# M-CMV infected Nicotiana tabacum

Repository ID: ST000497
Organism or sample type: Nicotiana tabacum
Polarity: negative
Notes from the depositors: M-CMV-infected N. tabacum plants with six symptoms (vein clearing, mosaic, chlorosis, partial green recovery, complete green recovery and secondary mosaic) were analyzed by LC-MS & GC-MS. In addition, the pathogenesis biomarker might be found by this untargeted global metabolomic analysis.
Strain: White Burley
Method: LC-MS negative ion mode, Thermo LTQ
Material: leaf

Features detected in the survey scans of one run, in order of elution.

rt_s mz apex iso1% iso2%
295 381.2 2.6e3 - -
295 380.1 2.6e3 - -
295 697.1 2.4e3 - -
295 228.3 2.0e3 - -
295 382.2 1.3e3 - -
295 699.1 1.3e3 - -
295 700.9 1.0e3 - -
295 609.2 8.4e2 - -
295 856.7 8.4e2 - -
295 419.3 6.8e2 - -
295 667.6 2.7e3 - -
295 440.6 2.1e3 - -
295 339.3 1.9e3 - -
295 397.2 1.3e3 43 -
295 501.3 1.1e3 - -
295 351.2 9.8e2 - -
295 478.7 7.7e2 - -
295 585.4 7.0e2 - -
296 156.2 1.5e3 - -
296 877.0 1.1e3 - -
296 206.2 1.0e3 - -
296 386.6 7.8e2 - -
296 655.1 6.2e2 - -
296 111.1 2.5e3 - -
296 307.2 2.2e3 - -
296 503.5 2.0e3 - -
296 353.2 1.0e3 - -
296 272.4 7.1e2 - -
297 321.3 3.2e3 - -
297 86.2 2.0e3 - -
297 336.4 1.6e3 - -
297 236.4 1.2e3 - -
297 370.8 1.2e3 - -
297 388.7 9.1e2 - -
297 730.4 7.6e2 - -
297 664.7 6.3e2 - -
297 337.2 3.3e3 - -
297 344.6 1.2e3 - -
297 367.2 8.9e2 - -
297 492.6 8.9e2 - -
